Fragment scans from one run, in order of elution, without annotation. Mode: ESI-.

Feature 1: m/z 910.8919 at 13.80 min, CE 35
masses = [910.8931, 746.7429, 457.7841, 349.4171, 528.0854, 527.5972, 227.0933, 170.9550, 315.8742, 120.9291, 173.9441, 246.8646, 181.1630];
heights = [999, 201, 192, 188, 177, 171, 163, 159, 153, 150, 147, 146, 145];

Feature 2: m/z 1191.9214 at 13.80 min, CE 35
masses = [1056.8676, 1014.8242, 1013.8202, 527.6838, 360.8234, 242.0434, 185.9106, 217.9911, 207.7946, 128.8412];
heights = [999, 607, 210, 194, 191, 176, 165, 150, 143, 95];

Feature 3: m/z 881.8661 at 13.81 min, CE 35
masses = [881.8654, 283.2626, 255.2314, 97.9881, 281.2471, 265.2526, 97.9841, 835.6557, 237.2215];
heights = [999, 410, 257, 19, 19, 14, 14, 11, 10];

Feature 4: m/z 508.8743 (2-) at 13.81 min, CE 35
masses = [304.9124, 174.9551, 173.4024, 173.4114, 372.8990, 876.4893, 405.1821, 480.6307, 440.8859, 758.8542, 182.0117, 200.9118, 196.5592, 229.6017, 173.3593, 121.5397, 178.7019, 118.3160, 125.0957, 146.9603, 119.0858, 120.5884, 110.1628, 125.5225, 99.2655];
heights = [999, 542, 399, 264, 83, 52, 49, 46, 45, 43, 41, 40, 38, 37, 36, 35, 35, 33, 32, 32, 32, 31, 29, 29, 22];

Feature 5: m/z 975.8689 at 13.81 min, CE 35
masses = [907.8813, 975.8696, 281.2475, 283.2622, 575.9359, 425.9178, 442.9264, 255.2310, 280.3485, 172.0802, 238.0354, 103.8506];
heights = [999, 573, 450, 359, 183, 183, 175, 169, 168, 143, 141, 94];

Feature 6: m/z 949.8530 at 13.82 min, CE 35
masses = [881.8653, 283.2625, 949.8531, 255.2309, 729.5759, 712.9453, 911.1920, 771.6373, 841.2773, 487.5942, 742.6298, 358.9615, 448.4397, 403.4039, 155.9555, 199.0671, 137.0363, 97.9621];
heights = [999, 655, 572, 238, 149, 140, 135, 133, 125, 123, 121, 118, 117, 114, 109, 106, 87, 65];

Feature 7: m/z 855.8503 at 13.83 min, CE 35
masses = [855.8500, 255.2313, 283.2625, 95.0970, 269.2469, 467.4699, 237.2209, 714.9915, 306.1834, 171.2159, 95.0942, 114.0867];
heights = [999, 376, 368, 29, 22, 17, 16, 16, 15, 13, 13, 10];

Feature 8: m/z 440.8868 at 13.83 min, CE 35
masses = [174.9553, 304.9126, 146.9605, 125.9025, 252.0611, 203.1697, 91.1035, 219.7737];
heights = [999, 882, 357, 60, 57, 50, 47, 47];

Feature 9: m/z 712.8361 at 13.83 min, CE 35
masses = [304.9149, 174.9564, 372.9010, 676.1703, 408.2231, 470.7674, 248.2118, 349.2781, 209.7640, 94.8989, 84.8918];
heights = [999, 708, 291, 213, 200, 195, 193, 188, 180, 170, 167];

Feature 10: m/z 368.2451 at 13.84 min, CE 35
masses = [324.0918, 224.0756, 296.0959, 289.1080, 362.7785, 359.7516, 94.8940, 63.9966, 79.1084, 94.1284];
heights = [999, 753, 423, 377, 368, 355, 335, 329, 307, 297];

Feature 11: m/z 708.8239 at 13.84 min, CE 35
masses = [164.9270, 174.9560, 368.8903, 662.6926, 89.8955, 82.0224, 303.1417, 409.3495, 213.8805, 246.0464];
heights = [999, 953, 720, 577, 520, 514, 485, 474, 455, 439];

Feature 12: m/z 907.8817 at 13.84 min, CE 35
masses = [907.8809, 281.2469, 283.2624, 255.2314, 398.0263, 288.7193, 685.6860, 310.2216, 100.8783, 564.1574, 269.2444, 585.4113, 502.9679, 139.9067, 149.8319, 154.0715, 100.8753, 128.1347, 121.9398, 119.9700, 106.9552, 93.0428];
heights = [999, 347, 194, 68, 24, 22, 22, 22, 22, 22, 21, 21, 20, 17, 16, 15, 14, 14, 13, 13, 11, 9];

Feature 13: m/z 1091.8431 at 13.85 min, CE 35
masses = [699.4641, 608.8134, 442.2820, 191.9899, 195.9966, 108.9411, 105.9053];
heights = [999, 922, 898, 792, 790, 552, 536];

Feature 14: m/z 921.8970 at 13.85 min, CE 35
masses = [743.6067, 921.8969, 875.7036, 742.6065, 741.6052, 269.2469, 283.2625, 629.5197, 410.0375, 310.7405, 515.1927, 609.9086, 506.1884, 384.2885, 484.2034, 184.8823, 205.9196, 348.7837, 255.2307, 133.8298, 120.9765, 116.0487];
heights = [999, 788, 570, 251, 153, 147, 141, 40, 40, 37, 36, 36, 36, 35, 32, 31, 31, 31, 29, 25, 24, 20];

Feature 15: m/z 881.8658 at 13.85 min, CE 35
masses = [881.8654, 283.2625, 255.2313, 281.2467, 97.9875, 835.6584, 485.8298, 445.6870, 274.0132, 237.2208, 200.1209, 97.9847, 182.9685];
heights = [999, 397, 228, 92, 24, 23, 16, 15, 15, 14, 13, 13, 12];

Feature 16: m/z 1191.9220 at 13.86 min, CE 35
masses = [1055.8668, 1013.8214, 997.7916, 248.8068, 498.1225, 522.0129, 1113.9366, 406.4932, 706.9620, 929.0911, 322.7637, 167.0387, 178.8961, 199.9218, 124.9116];
heights = [999, 752, 334, 156, 149, 148, 147, 145, 142, 138, 127, 125, 121, 119, 96];

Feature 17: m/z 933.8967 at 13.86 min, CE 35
masses = [281.2466, 820.2335, 544.2903, 439.4416, 909.4517, 630.4727, 166.0263, 803.6155, 928.4536, 296.3395, 243.8480, 182.8035, 128.8310, 96.8734];
heights = [999, 508, 500, 495, 464, 445, 439, 436, 434, 392, 365, 359, 291, 232];

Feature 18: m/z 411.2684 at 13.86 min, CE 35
masses = [173.4028, 147.3111, 78.9184, 173.4123, 147.3299, 147.2923, 147.3203, 147.2847, 143.1718, 147.3376, 282.8793, 71.6665, 147.3019, 76.6680, 112.8118, 222.3482];
heights = [999, 693, 460, 348, 299, 299, 285, 225, 188, 180, 180, 178, 166, 158, 151, 148];

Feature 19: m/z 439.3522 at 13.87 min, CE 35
masses = [166.9234, 174.9554, 234.9100, 138.9289, 310.3662, 77.0864, 342.7976, 318.0228, 98.9637, 65.9565];
heights = [999, 359, 356, 214, 208, 206, 205, 200, 195, 184];

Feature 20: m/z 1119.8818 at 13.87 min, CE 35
masses = [942.7832, 941.7769, 1056.8821, 984.8298, 698.1351, 1016.9968, 931.2551, 401.1972, 366.9207, 262.0534, 151.8504, 133.1429, 108.9321];
heights = [999, 132, 93, 78, 77, 72, 66, 64, 60, 58, 52, 44, 43];

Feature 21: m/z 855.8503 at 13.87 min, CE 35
masses = [855.8497, 255.2313, 283.2625, 265.2516, 781.7494, 508.5485, 95.0968, 175.8503, 254.0261, 192.9076, 187.0030, 95.0939, 111.0880, 111.8917, 113.0616, 95.0449];
heights = [999, 377, 310, 40, 25, 24, 24, 22, 22, 21, 19, 17, 17, 15, 13, 10];

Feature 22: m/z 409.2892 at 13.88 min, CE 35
masses = [173.4069, 147.3154, 147.3061, 147.3339, 147.2962, 147.3251, 147.2797, 147.2867, 147.3414, 190.2585, 104.6940, 80.6536, 111.0292, 107.7632, 138.1915, 112.6166, 115.7660];
heights = [999, 556, 237, 228, 217, 198, 172, 146, 138, 138, 134, 133, 130, 129, 123, 122, 118];

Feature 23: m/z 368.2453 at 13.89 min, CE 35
masses = [324.0917, 224.0763, 296.0963, 340.3093, 229.8938, 82.0431, 297.1524, 115.8570];
heights = [999, 776, 441, 315, 273, 262, 255, 251];

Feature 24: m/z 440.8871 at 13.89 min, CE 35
masses = [174.9552, 304.9127, 146.9604, 388.0404, 206.1200, 215.9432, 259.8815, 317.3409, 127.8784, 87.0729];
heights = [999, 963, 247, 64, 59, 58, 58, 57, 56, 55];

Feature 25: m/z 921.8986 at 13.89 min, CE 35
masses = [255.2321, 283.2627, 270.2508, 855.8516, 745.6083, 269.2466, 877.7107, 826.9302, 744.6099, 589.4393, 344.0526, 284.2659, 223.1702, 166.8957, 566.5769, 434.9289, 326.0453, 203.7894, 103.9023, 118.0123, 104.9187, 122.0584, 102.0267];
heights = [999, 991, 861, 848, 808, 729, 499, 483, 427, 401, 382, 362, 339, 327, 325, 318, 314, 268, 229, 208, 194, 185, 181];

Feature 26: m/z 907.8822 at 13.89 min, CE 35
masses = [907.8810, 281.2471, 283.2621, 306.7438, 326.7827, 212.8960, 312.1639, 197.0508, 172.8768, 107.0383, 135.9367, 97.8642, 97.8909];
heights = [999, 445, 118, 66, 56, 55, 54, 53, 51, 42, 40, 34, 32];

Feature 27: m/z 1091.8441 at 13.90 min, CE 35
masses = [609.5621, 262.8683, 208.9498, 422.2353, 152.9242, 217.8840, 127.8668, 128.9301, 111.9661];
heights = [999, 922, 913, 902, 828, 794, 687, 629, 560];

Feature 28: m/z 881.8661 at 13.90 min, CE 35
masses = [881.8655, 283.2626, 281.2469, 255.2313, 506.5394, 341.0476, 259.7265, 185.1765, 274.8130, 309.2260, 293.2301, 173.0963, 288.8878, 126.1533, 111.0097, 100.8871];
heights = [999, 301, 242, 127, 48, 46, 44, 42, 42, 41, 39, 38, 38, 34, 28, 24];

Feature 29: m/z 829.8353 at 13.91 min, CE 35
masses = [829.8353, 255.2318, 283.2627, 527.1563, 256.7112, 610.9955, 352.8848, 195.2196, 148.0087, 166.9114, 148.0539];
heights = [999, 478, 442, 132, 130, 124, 122, 115, 100, 100, 95];

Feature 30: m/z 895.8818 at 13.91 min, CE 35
masses = [895.8807, 283.2628, 269.2473, 255.2313, 735.0859, 433.3998, 505.3645, 297.2790, 340.1888, 616.9009, 139.8266, 120.1308, 148.0918, 129.0125, 153.1129, 117.8605];
heights = [999, 335, 205, 108, 67, 62, 62, 58, 54, 53, 41, 40, 38, 37, 37, 33];

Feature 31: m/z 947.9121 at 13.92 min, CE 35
masses = [947.9126, 769.6381, 269.2475, 295.2621, 281.2473, 451.9659, 372.0759, 915.2179, 716.1443, 470.8750, 259.2642, 357.3633, 674.1309, 354.0866, 160.8933, 127.8832, 98.0299];
heights = [999, 609, 261, 250, 199, 194, 190, 178, 171, 169, 167, 167, 160, 155, 127, 114, 102];

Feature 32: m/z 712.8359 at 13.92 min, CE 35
masses = [304.9144, 174.9563, 440.8892, 372.9009, 128.1410, 96.8949, 155.0658, 263.2404, 216.2768, 89.0039, 105.8981];
heights = [999, 602, 576, 421, 241, 220, 217, 215, 208, 194, 192];

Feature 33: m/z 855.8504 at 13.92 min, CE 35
masses = [855.8500, 283.2629, 255.2316, 694.6810, 610.4055, 267.2786, 156.1765, 282.1326, 172.0814, 99.9471, 92.0464, 101.0860];
heights = [999, 297, 273, 53, 49, 43, 38, 37, 36, 30, 27, 26];

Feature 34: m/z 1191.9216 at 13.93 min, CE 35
masses = [1014.8230, 1056.8696, 1013.8176, 930.7208, 332.0334, 306.0216, 323.1476, 333.0621, 528.2324, 280.7599, 633.0820, 342.0830, 167.9581, 203.0232, 188.9043, 109.9711, 161.1664, 136.9234];
heights = [999, 880, 208, 200, 182, 179, 178, 176, 170, 169, 161, 151, 150, 144, 140, 131, 117, 105];

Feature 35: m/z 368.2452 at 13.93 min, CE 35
masses = [324.0919, 224.0766, 296.0976, 199.0444, 200.9569, 104.8962];
heights = [999, 478, 298, 263, 247, 224];

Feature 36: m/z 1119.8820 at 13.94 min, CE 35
masses = [941.7811, 1055.8666, 1025.5750, 421.9261, 636.1745, 424.0447, 375.7950, 636.9131, 227.8487, 193.8327, 107.0683];
heights = [999, 90, 70, 59, 57, 57, 55, 54, 48, 44, 38];

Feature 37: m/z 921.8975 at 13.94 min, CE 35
masses = [921.8968, 743.6063, 269.2470, 283.2625, 875.7041, 742.6068, 741.6032, 297.2776, 606.0936, 390.3232, 784.3636, 330.1383, 836.6586, 829.0094, 265.2516, 315.1284, 817.5556, 133.1239, 116.9060, 107.8699, 100.8811];
heights = [999, 460, 341, 259, 208, 135, 78, 33, 28, 26, 26, 25, 24, 24, 23, 23, 22, 17, 16, 15, 12];

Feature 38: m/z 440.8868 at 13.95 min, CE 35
masses = [174.9552, 304.9127, 146.9603, 177.9068, 93.9501, 314.2056, 246.7879, 81.0234];
heights = [999, 764, 282, 53, 50, 48, 48, 47];

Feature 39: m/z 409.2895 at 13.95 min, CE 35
masses = [135.0995, 316.3735, 284.3104, 294.1581, 363.8651, 274.2083];
heights = [999, 939, 913, 871, 853, 841];

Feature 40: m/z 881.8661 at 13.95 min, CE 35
masses = [881.8651, 281.2469, 283.2621, 703.5649, 745.6091, 439.0493, 299.8765, 471.8088, 161.9291, 159.1046, 130.9041, 113.1022, 105.0163, 93.9261, 93.9631];
heights = [999, 215, 154, 100, 94, 78, 78, 75, 69, 63, 57, 52, 48, 42, 42];

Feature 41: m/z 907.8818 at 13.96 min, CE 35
masses = [907.8818, 281.2470, 885.4259, 473.5444, 607.1725, 335.9940, 343.3029, 163.9787, 135.8950, 136.1396, 117.1534, 108.0890];
heights = [999, 493, 300, 270, 258, 228, 223, 221, 198, 177, 171, 142];

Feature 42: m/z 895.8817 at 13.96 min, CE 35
masses = [895.8807, 269.2469, 283.2624, 255.2316, 297.2783, 849.5721, 279.0790, 194.1395, 171.9684];
heights = [999, 352, 296, 68, 65, 53, 23, 23, 19];

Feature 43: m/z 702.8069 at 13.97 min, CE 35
masses = [294.8851, 430.8604, 304.9131, 164.9270, 174.9559, 456.0830, 110.0222, 144.1260, 85.9241, 484.5125, 130.8443, 233.2324, 274.8773, 196.1334];
heights = [999, 885, 831, 804, 710, 701, 656, 621, 619, 614, 595, 591, 579, 573];

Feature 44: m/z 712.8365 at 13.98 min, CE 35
masses = [304.9148, 174.9565, 235.8751, 222.8940, 415.2617, 616.6380, 208.0327, 100.8513];
heights = [999, 527, 189, 186, 182, 163, 163, 162];

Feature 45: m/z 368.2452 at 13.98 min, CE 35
masses = [324.0921, 224.0759, 296.0977, 278.8633, 168.2104, 152.8374, 154.0399, 139.1255, 164.0966, 103.0509, 140.0862];
heights = [999, 830, 627, 396, 387, 369, 366, 347, 337, 335, 324];

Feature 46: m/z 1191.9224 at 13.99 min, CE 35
masses = [1013.8203, 1055.8640, 442.1939, 997.7946, 708.2400, 823.6422, 538.9913, 1094.9825, 456.0446, 269.9520, 238.1712, 786.4074, 275.9890, 117.1107, 163.8299];
heights = [999, 734, 185, 177, 177, 176, 163, 158, 155, 151, 140, 138, 119, 118, 107];

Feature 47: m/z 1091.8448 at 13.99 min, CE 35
masses = [344.9839, 175.0652, 289.7583, 503.9574, 281.2638, 327.7841, 182.2083, 195.1378, 140.9258, 114.1460];
heights = [999, 936, 907, 859, 804, 768, 708, 696, 630, 578];

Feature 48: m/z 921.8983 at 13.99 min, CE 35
masses = [921.8970, 743.6072, 875.7037, 269.2472, 283.2630, 742.6072, 741.5997, 777.0074, 508.4650, 121.0194, 112.9218, 104.9018];
heights = [999, 808, 457, 214, 160, 145, 94, 52, 50, 29, 26, 26];

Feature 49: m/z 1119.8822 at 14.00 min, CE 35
masses = [941.7807, 342.0472, 714.8391, 245.8560, 641.9606, 1013.1961, 623.1163, 347.0801];
heights = [999, 66, 60, 59, 56, 56, 55, 51];

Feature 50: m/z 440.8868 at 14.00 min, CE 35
masses = [174.9552, 304.9125, 146.9606, 414.9013, 251.1841, 114.9923, 80.9412];
heights = [999, 769, 276, 55, 52, 47, 44];

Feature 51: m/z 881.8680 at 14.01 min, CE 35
masses = [881.8662, 835.6533, 262.3143, 343.7886, 493.9530, 345.1540, 228.2115, 184.9886, 230.2650, 135.9150, 125.0482, 115.9743];
heights = [999, 418, 307, 283, 276, 269, 250, 229, 225, 178, 166, 157];

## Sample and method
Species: Homo sapiens
Mass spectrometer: Obitrap ID-X Tribrid
Decomposition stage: Skeletonised
Clinical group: deceased body donor
Time: 872 days post-mortem
Material: tibial bone
Method: HILIC, negative ESI, metabolomics
Project: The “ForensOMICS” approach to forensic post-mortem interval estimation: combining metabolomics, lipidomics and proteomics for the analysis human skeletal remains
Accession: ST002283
